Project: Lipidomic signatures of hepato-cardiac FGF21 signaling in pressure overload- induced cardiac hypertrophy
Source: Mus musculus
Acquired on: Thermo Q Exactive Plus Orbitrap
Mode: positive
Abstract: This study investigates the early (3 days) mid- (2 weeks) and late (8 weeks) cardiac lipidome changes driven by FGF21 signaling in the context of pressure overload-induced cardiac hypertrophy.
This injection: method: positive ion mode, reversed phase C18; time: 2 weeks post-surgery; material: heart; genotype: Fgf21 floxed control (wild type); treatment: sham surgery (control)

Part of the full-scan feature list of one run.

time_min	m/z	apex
17.54	1032.9907	3.0e5
17.55	964.9276	2.0e5
17.57	890.8906	7.5e5
17.58	1172.0413	1.6e5
17.58	1122.0248	7.7e4
17.60	1030.9745	2.2e5
17.61	1056.9904	1.1e5
17.61	1083.0063	1.1e5
17.62	974.9483	1.9e5
17.62	1004.9592	1.7e5
17.64	1109.0218	2.0e5
17.65	1173.0532	1.8e5
17.65	948.9324	1.8e5
17.65	676.6721	7.8e4
17.66	1277.1665	6.2e5
17.66	1238.2095	1.0e5
17.66	786.7006	9.8e4
17.66	1212.1943	8.5e4
17.68	362.2530	2.3e5
17.68	638.6562	1.1e5
17.68	1147.0368	1.1e5
17.68	360.2747	8.1e4
17.68	288.2529	7.4e4
17.68	512.5041	7.3e4
17.69	1044.9889	8.7e5
17.69	1071.0051	4.2e5
17.69	434.3110	2.2e5
17.69	1115.0675	2.2e5
17.69	460.3268	2.1e5
17.69	444.2955	1.7e5
17.69	1087.0366	1.5e5
17.69	408.2953	1.4e5
17.69	1141.0832	1.3e5
17.69	1129.0834	1.3e5
17.69	332.2086	1.1e5
17.69	779.5932	1.1e5
17.69	336.2006	8.3e4
17.69	278.1748	7.3e4
17.72	1097.0207	6.1e5
17.72	1018.9733	4.3e5
17.72	448.3267	1.8e5
17.72	1089.0508	1.2e5
17.72	1182.1192	1.0e5
17.72	1155.0995	9.4e4
17.72	1113.0514	9.2e4
17.72	400.3056	8.5e4
17.73	1123.0368	1.3e6
17.73	1193.1149	3.6e5
17.76	1149.0523	1.6e5
17.78	1059.0057	1.1e5
17.79	1111.0373	2.0e5
17.79	1085.0215	1.2e5
17.81	1175.0672	1.4e5
17.82	1137.0534	1.7e5
17.88	1167.1010	3.5e5
17.88	1073.0215	2.3e5
17.90	1125.0530	1.5e6
17.90	1099.0371	6.2e5
17.90	1195.1298	4.5e5
17.90	1209.1468	3.0e5
17.90	1047.0055	1.8e5
17.90	1141.0850	1.7e5
17.90	1183.1306	1.4e5
17.90	478.3376	9.9e4
17.90	540.5354	7.8e4
17.90	388.3055	7.5e4
17.91	1151.0685	1.1e6
17.91	1221.1468	3.5e5
17.91	446.3110	3.3e5
17.91	1193.1161	2.9e5
17.91	1201.0836	1.5e5
17.91	562.3589	8.6e4
17.94	1177.0842	1.2e5
17.95	722.5276	2.9e5
17.95	736.5432	8.9e4
17.97	1139.0690	2.2e5
17.97	1203.0981	1.3e5
17.97	1113.0533	1.3e5
17.98	1291.1829	3.9e5
18.01	723.5309	1.4e5
18.05	1153.0843	9.6e5
18.05	1127.0687	5.3e5
18.05	1195.1320	3.4e5
18.05	1223.1620	2.4e5
18.05	1101.0530	2.3e5
18.05	1237.1776	2.2e5
18.05	1169.1165	1.9e5
18.05	1211.1622	1.3e5
18.05	384.3469	8.3e4
18.05	562.4031	7.6e4
18.08	1179.1002	3.4e5
18.09	1399.3131	3.6e5
18.09	508.3483	8.2e4
18.13	1141.0840	9.4e4
18.18	1359.2450	1.9e5
18.20	1155.0999	3.7e5
18.20	1197.1473	1.4e5
18.20	1239.1931	1.0e5
18.21	1181.1154	4.9e5
18.21	1129.0839	2.0e5
